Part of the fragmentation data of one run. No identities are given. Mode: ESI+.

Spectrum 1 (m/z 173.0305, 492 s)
99.003 / 8
122.019 / 61
132.004 / 46
150.014 / 100
173.030 / 4

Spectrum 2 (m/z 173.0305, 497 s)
99.003 / 8
122.019 / 57
132.004 / 43
150.014 / 100

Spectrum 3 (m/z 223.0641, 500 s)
112.967 / 5
140.962 / 6
149.024 / 8
158.971 / 10
176.981 / 90
181.987 / 15
194.991 / 9
199.997 / 100
223.064 / 25

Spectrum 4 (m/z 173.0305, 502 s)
99.003 / 9
122.019 / 57
132.004 / 40
150.014 / 100
173.031 / 5

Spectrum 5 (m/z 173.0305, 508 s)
99.003 / 9
122.019 / 64
132.004 / 46
150.014 / 100
173.031 / 5

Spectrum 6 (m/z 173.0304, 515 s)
99.003 / 8
122.019 / 57
132.004 / 39
150.014 / 100
173.031 / 5

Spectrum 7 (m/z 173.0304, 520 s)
99.003 / 8
122.019 / 57
132.004 / 43
150.014 / 100
173.030 / 5

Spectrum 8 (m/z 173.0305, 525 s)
99.003 / 8
122.019 / 59
132.004 / 40
150.014 / 100
173.030 / 5

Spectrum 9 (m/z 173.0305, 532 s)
99.003 / 9
122.019 / 60
132.004 / 41
150.014 / 100
173.030 / 4

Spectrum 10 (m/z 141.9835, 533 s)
59.931 / 20
60.045 / 5
100.957 / 26
108.910 / 5
113.108 / 5
118.968 / 100
124.076 / 9
141.984 / 9

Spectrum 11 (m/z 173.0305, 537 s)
99.003 / 9
122.019 / 64
132.004 / 45
150.014 / 100
173.031 / 5

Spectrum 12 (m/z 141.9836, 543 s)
59.931 / 16
60.045 / 6
100.957 / 22
118.968 / 100

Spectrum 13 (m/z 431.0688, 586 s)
73.047 / 48
91.058 / 100
114.074 / 7
344.977 / 54
415.037 / 12

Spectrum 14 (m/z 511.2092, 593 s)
75.989 / 8
91.889 / 11
134.843 / 7
511.209 / 100

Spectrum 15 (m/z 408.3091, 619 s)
81.019 / 100
94.026 / 37
136.074 / 14
150.089 / 14
164.105 / 15
178.121 / 16
206.152 / 17
221.176 / 30
250.178 / 78
266.173 / 14

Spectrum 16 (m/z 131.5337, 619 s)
87.004 / 7
88.004 / 100
97.010 / 52
111.020 / 12
113.964 / 5
115.964 / 51
116.972 / 5

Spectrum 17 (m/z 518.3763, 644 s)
249.068 / 9
305.131 / 34
361.193 / 100
417.256 / 36
473.320 / 24

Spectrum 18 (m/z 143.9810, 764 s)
56.965 / 11
61.928 / 4
70.013 / 27
79.018 / 100
80.016 / 7
88.023 / 49
91.028 / 12
100.033 / 6
102.955 / 4
120.965 / 24

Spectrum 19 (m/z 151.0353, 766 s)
77.999 / 13
87.004 / 100
98.014 / 24
100.024 / 22
110.009 / 9
110.020 / 17
112.967 / 17
113.964 / 90
128.019 / 47
131.974 / 24

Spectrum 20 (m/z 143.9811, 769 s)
56.965 / 14
70.013 / 34
79.018 / 100
80.016 / 7
88.023 / 33
91.028 / 14

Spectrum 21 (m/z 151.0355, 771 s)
77.999 / 16
87.004 / 100
98.014 / 22
100.024 / 36
105.003 / 13
110.009 / 14
110.020 / 14
113.964 / 93
128.019 / 74
131.974 / 27

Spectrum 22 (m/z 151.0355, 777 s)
77.999 / 13
82.014 / 10
87.004 / 100
100.024 / 41
105.003 / 12
110.009 / 17
110.020 / 11
113.964 / 83
128.019 / 87
131.974 / 21

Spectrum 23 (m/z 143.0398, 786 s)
56.965 / 8
61.008 / 6
70.013 / 52
79.018 / 100
88.023 / 15

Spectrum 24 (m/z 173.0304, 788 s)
99.003 / 9
122.019 / 57
132.004 / 44
150.014 / 100

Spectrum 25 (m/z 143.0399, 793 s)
56.965 / 8
61.008 / 4
70.013 / 43
79.018 / 100
88.023 / 23
120.024 / 5

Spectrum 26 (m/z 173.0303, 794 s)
99.003 / 9
122.019 / 60
132.004 / 44
150.014 / 100

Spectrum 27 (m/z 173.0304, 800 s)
99.003 / 9
122.019 / 60
132.004 / 44
149.940 / 4
150.014 / 100

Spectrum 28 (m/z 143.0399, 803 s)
56.965 / 8
70.013 / 33
79.018 / 100
88.023 / 34
120.024 / 11

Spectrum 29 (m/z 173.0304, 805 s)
99.003 / 9
122.019 / 58
132.004 / 43
149.941 / 5
150.014 / 100

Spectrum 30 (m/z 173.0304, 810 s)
99.003 / 8
122.019 / 57
132.004 / 43
149.941 / 4
150.014 / 100

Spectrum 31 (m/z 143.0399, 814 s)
56.965 / 8
70.013 / 30
79.018 / 100
88.023 / 39
120.024 / 13

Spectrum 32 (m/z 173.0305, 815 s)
99.003 / 8
122.019 / 58
132.004 / 43
149.941 / 5
150.014 / 100

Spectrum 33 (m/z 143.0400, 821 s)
56.965 / 9
70.013 / 29
79.018 / 100
88.023 / 40
120.024 / 19

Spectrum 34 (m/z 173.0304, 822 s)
99.003 / 8
122.019 / 55
132.004 / 42
149.941 / 4
150.014 / 100

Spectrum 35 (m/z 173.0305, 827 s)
99.003 / 9
122.019 / 59
132.004 / 42
149.941 / 5
150.014 / 100

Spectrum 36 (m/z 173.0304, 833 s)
99.003 / 8
122.019 / 57
132.004 / 44
149.941 / 5
150.014 / 100

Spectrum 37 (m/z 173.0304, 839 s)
99.003 / 9
122.019 / 59
132.004 / 42
149.941 / 5
150.014 / 100

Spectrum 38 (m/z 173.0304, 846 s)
99.003 / 9
122.019 / 62
131.930 / 4
132.004 / 45
149.941 / 6
150.014 / 100

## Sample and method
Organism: Mus musculus
Mass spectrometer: Q Exactive
Study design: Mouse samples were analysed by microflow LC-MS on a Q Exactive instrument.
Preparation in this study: Microflow LC on a Q Exactive.
Sample: method: microflow LC, Q Exactive
Data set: 07192021 samples QE data
Keywords: mouse
Repository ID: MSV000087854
